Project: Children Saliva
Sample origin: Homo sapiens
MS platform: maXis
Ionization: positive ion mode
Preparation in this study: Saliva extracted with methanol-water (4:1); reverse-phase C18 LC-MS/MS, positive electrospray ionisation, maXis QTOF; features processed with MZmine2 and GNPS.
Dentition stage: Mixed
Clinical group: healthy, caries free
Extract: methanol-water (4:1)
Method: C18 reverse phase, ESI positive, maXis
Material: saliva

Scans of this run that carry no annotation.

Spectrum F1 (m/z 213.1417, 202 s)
w 0-10% at m/z 195.1217, 172.9497, 157.9689, 103.0453, 97.0636.
m 10-50% at m/z 179.1119, 177.0820, 111.0344.
s 50-100% at m/z 213.1422.

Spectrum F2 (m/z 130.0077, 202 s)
s 50-100% at m/z 130.0083, 97.0063.

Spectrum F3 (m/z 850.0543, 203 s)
w 0-10% at m/z 809.0154, 808.1722, 786.3339, 655.9819, 543.9442, 501.9512, 494.7364, 333.0745.
m 10-50% at m/z 808.1340, 793.1713, 763.6413, 733.2181, 675.9697, 621.1689, 595.9725, 593.0330, 586.7823, 583.9907, 563.9987, 556.9078, 482.9606, 431.9557, 319.9398, 311.0788, 300.9688, 299.9305, 175.9748.
s 50-100% at m/z 808.0093.

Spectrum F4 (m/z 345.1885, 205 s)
w 0-10% at m/z 283.9604, 140.0686.
m 10-50% at m/z 331.2095, 326.2655, 316.8324, 315.1717, 286.8893, 283.1600, 253.1379, 244.0822, 240.1340, 229.0596, 208.1039, 193.1217, 193.0820, 178.0911, 177.0826, 125.1459, 105.0318.
s 50-100% at m/z 269.1350, 239.1237, 207.0983, 163.0742.

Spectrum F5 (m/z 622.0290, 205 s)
w 0-10% at m/z 558.0328, 540.0183, 491.1133, 477.9827, 475.9850, 455.9886, 367.9673, 354.9329, 349.9729, 349.9418, 332.9482, 331.9543, 325.1543, 291.9329, 288.9355, 270.0092, 267.9398, 261.1044, 254.0178, 247.9428, 245.9329, 241.9486, 229.9180, 227.9267, 205.9194, 176.9544.
m 10-50% at m/z 311.0773.
s 50-100% at m/z 622.0287.

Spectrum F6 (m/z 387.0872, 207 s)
m 10-50% at m/z 383.7856, 354.1309, 311.8799, 225.1252, 202.1092.
s 50-100% at m/z 345.2135, 313.2094, 282.1490, 211.0518, 193.1050, 141.0166, 139.0241.

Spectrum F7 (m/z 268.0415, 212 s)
w 0-10% at m/z 245.8701, 207.0863, 180.9471, 170.8661.
m 10-50% at m/z 83.0929.
s 50-100% at m/z 268.0391.

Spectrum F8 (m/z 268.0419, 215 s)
w 0-10% at m/z 251.1930, 245.0637.
m 10-50% at m/z 251.1563, 227.2191, 207.0975.
s 50-100% at m/z 268.0435.

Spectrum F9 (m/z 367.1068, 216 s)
m 10-50% at m/z 325.0815, 317.8620, 304.0385, 272.0988, 248.1300, 243.0156, 181.0297, 133.9700.
s 50-100% at m/z 367.1080.

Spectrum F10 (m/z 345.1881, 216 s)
m 10-50% at m/z 345.1887, 326.0649, 313.0568, 303.9882, 303.1139, 286.9496, 286.0887, 286.0515, 285.1673, 269.1346, 237.1230, 209.1175, 204.0529, 187.0262.
s 50-100% at m/z 283.1503, 207.0986, 177.0905, 163.0719, 100.0736.

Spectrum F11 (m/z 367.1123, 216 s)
w 0-10% at m/z 298.2537, 259.9435, 258.9319, 177.0866.
m 10-50% at m/z 365.3042, 365.1887, 365.1320, 363.2313, 316.0626, 315.1855, 301.0551, 290.7975, 237.1075, 199.1325, 173.1575.
s 50-100% at m/z 367.1136.

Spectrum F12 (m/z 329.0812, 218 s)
w 0-10% at m/z 307.2142.
m 10-50% at m/z 184.8616, 166.1207, 105.0691, 98.0674.
s 50-100% at m/z 329.0789.

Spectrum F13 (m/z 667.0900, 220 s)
w 0-10% at m/z 665.4359, 646.8628, 629.8860, 622.1511, 603.0125, 587.1213, 559.3617, 529.0217, 477.9877, 460.8327, 413.9785, 412.8331, 370.0495, 227.9178, 197.1260.
m 10-50% at m/z 623.0261, 466.9671, 434.9586, 415.9767, 411.9896, 403.7298, 389.0180, 351.9699, 331.9627, 291.9120, 285.9556, 246.9739.
s 50-100% at m/z 622.0289.

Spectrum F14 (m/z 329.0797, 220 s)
w 0-10% at m/z 216.0406.
m 10-50% at m/z 327.1493, 289.0264, 286.2863, 272.9036, 270.0733, 269.1275, 247.9106, 240.1120, 237.0360, 188.9780, 187.0226, 144.0431, 143.0923, 135.1380, 121.0165.
s 50-100% at m/z 329.0785.

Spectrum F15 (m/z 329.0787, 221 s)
w 0-10% at m/z 306.0512, 305.0546, 289.0183, 284.8542, 276.9745, 254.1308, 237.8725, 197.1627, 196.0557, 187.0285, 163.0706, 155.0556, 129.0903, 121.0094.
m 10-50% at m/z 143.0620.
s 50-100% at m/z 329.0787.

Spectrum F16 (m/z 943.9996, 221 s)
w 0-10% at m/z 844.8583, 789.8860, 737.1461, 626.9327, 496.1067, 473.0289.
m 10-50% at m/z 941.3483, 939.9469, 804.9510, 736.0942, 733.8175, 662.9385, 613.8002, 253.1748.
s 50-100% at m/z 943.9927.

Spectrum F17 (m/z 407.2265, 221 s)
w 0-10% at m/z 164.1609.
m 10-50% at m/z 388.8224, 379.1172, 349.1314, 345.2882, 345.1887, 334.1990, 333.0778, 313.1378, 287.1513, 284.8066, 283.1573, 269.1334, 261.1602, 253.1420, 239.1197, 177.0842, 153.0486.
s 50-100% at m/z 315.1749, 207.0943, 163.0718.

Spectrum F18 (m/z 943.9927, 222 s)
w 0-10% at m/z 924.4266, 690.9622, 339.1011.
m 10-50% at m/z 886.5544, 822.7802, 814.8969, 776.7800, 763.2235, 738.0049, 719.3043, 634.1446, 564.9360, 390.9147, 312.8678, 207.0999, 162.0128.
s 50-100% at m/z 943.9855.

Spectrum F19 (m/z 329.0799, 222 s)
w 0-10% at m/z 265.1648, 164.1397.
m 10-50% at m/z 313.2175, 307.2078, 304.0564, 270.0831, 261.1297, 255.2038, 223.1389, 187.0139, 129.0934.
s 50-100% at m/z 329.0827.

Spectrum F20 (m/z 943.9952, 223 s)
w 0-10% at m/z 863.6123, 840.9195, 770.9003, 767.1488, 696.8942, 618.8832, 353.9825.
m 10-50% at m/z 864.0786, 863.9147, 719.8367, 606.5776, 530.1951, 528.8049, 441.2542, 362.9946, 343.0653, 179.9292.
s 50-100% at m/z 943.9824.

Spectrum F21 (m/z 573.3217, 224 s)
w 0-10% at m/z 571.1312, 500.7465, 480.9218, 477.2787, 471.0345, 435.0134, 430.1972, 367.1588, 318.0428, 301.1728, 287.1609, 284.1523, 237.1050, 225.1070, 196.0928, 163.0717.
m 10-50% at m/z 541.3001, 392.7982, 333.1918, 239.1225, 227.1287, 178.0897, 177.0833, 165.0878, 163.0910.
s 50-100% at m/z 315.1751, 283.1506, 207.0976.

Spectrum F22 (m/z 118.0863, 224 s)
m 10-50% at m/z 91.0521.
s 50-100% at m/z 118.0873.

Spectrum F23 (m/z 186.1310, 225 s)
w 0-10% at m/z 102.9438.
m 10-50% at m/z 181.1282, 164.1155, 145.9552, 145.1039, 135.0867, 128.9487, 127.0935, 101.0598.
s 50-100% at m/z 163.1119.

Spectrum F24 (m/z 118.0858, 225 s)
w 0-10% at m/z 118.1253.
m 10-50% at m/z 118.0054, 116.9780.
s 50-100% at m/z 118.0856.

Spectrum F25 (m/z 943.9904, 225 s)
w 0-10% at m/z 908.0463, 885.0718, 804.9240, 764.6531.
m 10-50% at m/z 889.9003, 748.8438, 618.7601, 597.7473, 499.1602, 460.0384, 370.8272, 195.0594.
s 50-100% at m/z 943.9982.

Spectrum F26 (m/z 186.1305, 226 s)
w 0-10% at m/z 183.1294, 163.9403, 163.8283, 158.1224, 146.1037, 145.9124, 143.9568, 140.9931, 99.0638.
m 10-50% at m/z 181.1253, 164.1168, 127.0908, 117.9746.
s 50-100% at m/z 186.1284, 163.1145, 145.1006.

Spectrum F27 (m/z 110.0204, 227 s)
w 0-10% at m/z 110.0170.
m 10-50% at m/z 99.5114, 99.0140, 89.5043, 88.5066.
s 50-100% at m/z 98.5112.

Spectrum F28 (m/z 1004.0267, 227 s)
w 0-10% at m/z 986.2067, 966.8151, 946.5769, 945.9564, 944.1246, 944.0894, 908.0262, 890.7381, 883.6766, 880.0571, 832.5361, 809.8971, 793.1410, 684.0322, 664.8608, 478.7790, 340.0508.
m 10-50% at m/z 944.9813, 919.8333, 841.4022, 770.9313, 734.0219, 710.2504, 667.3463, 395.1564, 221.1268, 84.0803.
s 50-100% at m/z 943.9971.

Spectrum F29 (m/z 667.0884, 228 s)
w 0-10% at m/z 624.0499, 621.9575, 601.3246, 589.6577, 558.0133, 554.7743, 540.0090, 525.2880, 491.9144, 481.0641, 441.8271, 395.9632.
m 10-50% at m/z 623.0457, 622.1214, 614.1653, 603.8033, 484.0863, 460.0038, 352.9396, 346.1610, 252.9275, 239.1274.
s 50-100% at m/z 622.0309.

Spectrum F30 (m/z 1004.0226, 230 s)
w 0-10% at m/z 945.0629, 941.0040, 928.0111, 911.9542, 891.2529, 850.4131, 790.5426, 782.9835, 778.2042, 774.6986, 772.9305, 770.0441, 768.9301, 721.8857, 646.7203, 591.2011, 554.6085, 529.2560, 357.0220, 339.2473, 263.3194.
m 10-50% at m/z 945.0084, 885.8295, 739.8624, 385.1844, 211.1062.
s 50-100% at m/z 943.9854.

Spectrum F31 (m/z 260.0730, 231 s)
w 0-10% at m/z 168.0210, 166.9183.
m 10-50% at m/z 258.0796, 242.1461, 241.1861, 219.0883, 187.0200, 184.0405, 167.0120, 166.9827, 120.0793.
s 50-100% at m/z 260.0741.

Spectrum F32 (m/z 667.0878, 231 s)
w 0-10% at m/z 631.9114, 621.9670, 573.2018, 523.8283, 425.1630, 393.9556, 334.1646, 329.1789, 300.8956, 287.9525, 272.9288, 228.9158, 165.9273, 160.0538, 82.9418.
m 10-50% at m/z 623.0139, 539.9948, 535.8958, 413.9786, 386.1552, 380.8405, 337.9418, 330.9550, 270.9156, 269.9159, 246.0035, 229.9496.
s 50-100% at m/z 622.0242.

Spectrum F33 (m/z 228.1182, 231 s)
m 10-50% at m/z 213.1539, 151.9884.
s 50-100% at m/z 200.0265, 149.0589, 109.0675.

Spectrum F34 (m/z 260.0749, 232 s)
w 0-10% at m/z 238.9339, 223.0567, 187.0217, 176.1037, 166.0336, 136.0732.
m 10-50% at m/z 258.2508, 242.9549, 242.0616, 240.0704, 225.1780, 216.8632, 216.1936, 212.8908, 167.0144, 123.0815, 104.0634.
s 50-100% at m/z 260.0740, 258.0820.

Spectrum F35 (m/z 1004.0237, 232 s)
w 0-10% at m/z 946.0055, 944.9954, 944.2920, 925.7186, 921.9990, 914.9539, 876.7496, 736.9121, 702.8145, 688.1780, 662.7866, 637.0771, 608.9435, 591.0814, 517.0526, 436.8234, 425.0665, 396.8457, 385.8062, 369.1191, 270.0918, 228.1155.
m 10-50% at m/z 949.0781, 945.0444, 745.6429, 260.7151.
s 50-100% at m/z 943.9887.

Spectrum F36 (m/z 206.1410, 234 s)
m 10-50% at m/z 190.1354, 188.1314, 184.9637, 178.9813, 141.9597, 102.0519.
s 50-100% at m/z 177.0876.

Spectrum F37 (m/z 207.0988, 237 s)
m 10-50% at m/z 170.1639, 102.0535.
s 50-100% at m/z 189.1633, 177.0901, 113.0489.

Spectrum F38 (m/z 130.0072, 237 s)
w 0-10% at m/z 99.5057.
m 10-50% at m/z 121.5448, 88.5302.
s 50-100% at m/z 130.0065.

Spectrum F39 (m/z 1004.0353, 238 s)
w 0-10% at m/z 948.6404, 945.0697, 944.1223, 941.5723, 899.3676, 880.3856, 858.5083, 811.8659, 724.8470, 707.7222, 558.4517, 520.8257, 472.7126.
m 10-50% at m/z 948.0417, 945.0125, 942.0507, 814.1745, 614.7247, 610.5461, 570.8264, 438.9256, 329.2452.
s 50-100% at m/z 943.9817.

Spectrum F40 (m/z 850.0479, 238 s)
m 10-50% at m/z 850.0468, 846.0682, 808.9886, 808.8816, 788.7097, 772.0327, 767.9771, 755.7447, 727.9793, 697.0192, 675.9993, 644.0059, 628.6266, 616.8040, 553.9332, 534.1299, 482.2839, 397.1166, 390.2129, 370.9707, 359.9359, 306.8916, 259.0552, 247.9346, 228.1091, 226.1084, 126.0595.
s 50-100% at m/z 808.0004.

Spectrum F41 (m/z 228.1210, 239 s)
w 0-10% at m/z 209.1539, 209.1142.
m 10-50% at m/z 204.9803, 186.9519, 186.9247, 161.0335, 127.1489.
s 50-100% at m/z 228.1236.

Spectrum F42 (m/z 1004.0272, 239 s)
w 0-10% at m/z 991.5896, 946.2887, 926.0391, 887.7505, 833.8128, 830.7809, 800.8469, 786.2034, 727.9220, 670.3654, 645.0245, 500.9579, 449.0064, 429.0190.
m 10-50% at m/z 946.0175, 945.0001, 944.0936, 721.7589, 683.8948, 627.8201, 599.0720, 587.8929, 255.1149, 177.0780.
s 50-100% at m/z 943.9862.

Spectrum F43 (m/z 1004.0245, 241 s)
w 0-10% at m/z 949.3117, 946.0247, 944.2329, 916.9753, 903.2515, 724.6198, 697.3457, 647.8566, 571.7748, 523.0941, 513.9391, 385.2434, 368.8112, 360.0778, 256.1329, 228.1203, 224.1961, 221.1588, 83.0331.
m 10-50% at m/z 944.9889, 943.9025, 442.1356.
s 50-100% at m/z 944.0007.

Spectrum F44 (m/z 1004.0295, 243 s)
w 0-10% at m/z 949.0888, 945.7573, 895.0815, 767.7719, 604.0944, 493.0047, 431.9668, 414.4573.
m 10-50% at m/z 945.0224, 944.9147, 944.8114, 853.8975, 846.8807, 812.0762, 783.8071, 746.0072, 732.9722, 677.3641, 676.8712, 644.9711, 543.3132, 431.0200, 270.1594, 228.1257, 84.9107, 83.0242.
s 50-100% at m/z 944.9758, 943.9851.

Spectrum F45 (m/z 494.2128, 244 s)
w 0-10% at m/z 492.2640, 447.9995, 433.0463, 410.9379, 401.2589, 399.1862, 364.9225, 352.9050, 335.1815, 333.8641, 327.3976, 325.1183, 314.0137, 300.1078, 291.1405, 263.1734, 261.1143, 204.0520, 133.0672, 121.0833.
m 10-50% at m/z 172.0976, 144.1023, 120.0831.
s 50-100% at m/z 494.2125.

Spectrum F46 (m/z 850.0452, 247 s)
m 10-50% at m/z 809.0223, 808.0672, 807.9412, 759.8820, 643.0878, 640.9796, 606.7791, 596.2631, 594.9122, 588.7672, 588.0079, 543.9639, 500.0089, 498.1672, 452.8211, 441.9935, 417.9592, 411.9530, 409.9433, 401.9820, 303.1799, 230.1263, 228.8849, 228.1226, 226.0909, 225.9276, 211.0127.
s 50-100% at m/z 808.0010.

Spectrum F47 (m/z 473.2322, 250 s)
w 0-10% at m/z 337.1125, 266.1774.
m 10-50% at m/z 430.9639, 407.8608, 392.0137, 387.1652, 382.1718, 381.1883, 353.1900, 338.1613, 335.1640, 283.1418, 244.8724, 207.1030, 177.0908.
s 50-100% at m/z 473.2278.

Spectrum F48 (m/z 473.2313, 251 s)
w 0-10% at m/z 471.2679, 454.9202, 444.2108, 443.2070, 439.9374, 393.2279, 385.0620, 366.8970, 351.1825, 348.2832, 331.2212, 326.7675, 321.1581, 295.1927, 269.1884, 210.9124.
m 10-50% at m/z 295.0825, 289.1050, 208.0970, 181.0854.
s 50-100% at m/z 473.2306.

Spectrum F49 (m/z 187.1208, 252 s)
w 0-10% at m/z 183.1973.
m 10-50% at m/z 165.1139, 164.1179, 145.1006, 140.1008.
s 50-100% at m/z 187.1181, 163.1147.

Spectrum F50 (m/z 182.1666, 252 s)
m 10-50% at m/z 182.1638, 155.9809, 138.1248, 100.9330.
s 50-100% at m/z 159.9702, 141.9576, 97.9688.

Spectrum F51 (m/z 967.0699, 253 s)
w 0-10% at m/z 930.9168, 924.0219, 876.9748, 872.0500, 862.4062, 791.9838, 657.9606, 627.9575, 607.0847, 565.9480, 459.0717, 448.8912, 417.2672, 337.2161, 321.9259, 319.9366, 245.9363, 229.9181.
m 10-50% at m/z 923.0085, 789.9906, 677.9747.
s 50-100% at m/z 922.0128.
